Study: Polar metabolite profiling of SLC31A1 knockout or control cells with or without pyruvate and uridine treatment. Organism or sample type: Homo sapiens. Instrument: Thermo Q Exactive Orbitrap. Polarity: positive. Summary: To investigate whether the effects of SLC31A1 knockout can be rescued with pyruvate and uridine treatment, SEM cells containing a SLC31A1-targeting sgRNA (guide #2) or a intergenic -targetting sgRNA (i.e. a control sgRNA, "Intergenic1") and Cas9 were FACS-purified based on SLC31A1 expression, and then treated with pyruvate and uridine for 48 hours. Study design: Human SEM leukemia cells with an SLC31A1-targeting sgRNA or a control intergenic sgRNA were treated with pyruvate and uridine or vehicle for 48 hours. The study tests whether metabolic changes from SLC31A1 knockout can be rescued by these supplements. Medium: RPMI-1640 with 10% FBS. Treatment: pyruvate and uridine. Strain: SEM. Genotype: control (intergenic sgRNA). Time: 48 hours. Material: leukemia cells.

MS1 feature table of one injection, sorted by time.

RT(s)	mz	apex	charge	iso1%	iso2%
562	79.043	6.8e4	-	-	-
562	366.101	5.6e4	-	-	-
562	103.062	4.9e4	-	-	-
562	175.090	4.9e4	-	-	-
562	188.091	4.6e4	-	-	-
563	317.082	1.8e5	-	-	-
563	153.071	1.6e5	-	-	-
563	227.102	1.1e5	-	-	-
563	89.055	1.1e5	-	-	-
563	530.171	9.8e4	-	-	-
563	470.148	9.6e4	-	-	-
563	447.111	9.6e4	-	-	-
563	384.113	9.2e4	-	-	-
563	479.130	8.8e4	-	-	-
563	499.062	8.4e4	-	-	-
563	158.165	8.3e4	-	-	-
563	88.112	7.4e4	-	-	-
563	414.058	6.2e4	-	-	-
565	537.041	2.5e5	-	-	-
565	85.028	2.4e5	-	-	-
565	475.046	2.2e5	-	-	-
565	238.045	1.9e5	-	-	-
565	190.082	1.1e5	-	-	-
565	182.165	1.1e5	-	-	-
565	150.076	1.1e5	-	-	-
565	190.050	8.5e4	-	-	-
565	338.118	6.9e4	-	-	-
565	75.055	5.9e4	-	-	-
566	185.070	2.1e5	-	-	-
566	146.165	1.8e5	-	-	-
566	538.135	1.5e5	-	-	-
566	107.065	6.8e4	-	-	-
567	80.973	6.7e4	-	-	-
569	399.127	2.4e5	-	-	-
569	126.003	9.3e4	-	-	-
569	95.060	7.2e4	-	-	-
570	516.152	2.7e5	-	-	-
570	389.119	2.0e5	-	-	-
570	711.113	1.0e5	-	-	-
570	151.096	1.0e5	-	-	-
572	427.104	2.7e5	-	-	-
572	71.073	2.4e5	-	-	-
572	438.094	1.7e5	-	-	-
572	76.458	1.0e5	-	-	-
572	340.026	1.0e5	-	-	-
572	71.071	9.0e4	-	-	-
573	80.973	2.4e5	-	-	-
573	321.053	1.8e5	-	-	-
573	180.065	1.7e5	-	-	-
573	660.143	1.5e5	-	-	-
573	172.133	1.3e5	-	-	-
573	376.025	1.2e5	-	-	-
573	96.044	1.2e5	-	-	-
573	421.108	9.2e4	-	-	-
573	160.133	7.1e4	-	-	-
575	222.029	2.6e5	-	-	-
575	173.201	2.1e5	-	-	-
575	187.080	1.7e5	-	-	-
575	871.192	1.6e5	-	-	-
575	280.136	9.6e4	-	-	-
576	463.087	3.2e5	-	-	-
576	178.122	1.4e5	-	-	-
576	298.095	1.2e5	-	-	-
578	710.111	4.0e5	-	-	-
578	321.044	2.2e5	-	-	-
578	263.049	2.1e5	-	-	-
578	182.165	1.1e5	-	-	-
579	196.060	1.9e5	-	-	-
579	306.074	1.6e5	-	-	-
579	399.249	1.0e5	-	-	-
579	140.011	9.7e4	-	-	-
581	162.055	1.8e5	-	-	-
581	368.117	1.7e5	-	-	-
581	245.076	1.1e5	-	-	-
581	336.139	9.7e4	-	-	-
581	442.036	7.8e4	-	-	-
581	395.158	6.6e4	-	-	-
582	148.065	1.6e5	-	-	-
582	339.069	1.3e5	-	-	-
582	397.068	9.7e4	-	-	-
582	499.062	9.5e4	-	-	-
582	301.052	9.2e4	-	-	-
582	421.334	9.0e4	-	-	-
582	200.055	8.8e4	-	-	-
582	229.081	8.0e4	-	-	-
582	543.026	8.0e4	-	-	-
582	154.050	6.1e4	-	-	-
584	173.021	1.8e5	-	-	-
584	429.057	1.8e5	-	-	-
584	361.075	7.4e4	-	-	-
584	161.128	6.6e4	-	-	-
584	310.112	6.0e4	-	-	-
584	327.007	5.1e4	-	-	-
585	303.081	2.8e5	-	-	-
585	322.095	2.1e5	-	-	-
585	338.118	1.9e5	-	-	-
585	268.102	1.7e5	-	-	-
585	602.155	1.4e5	-	-	-
585	174.076	9.6e4	-	-	-
585	332.096	9.4e4	-	-	-
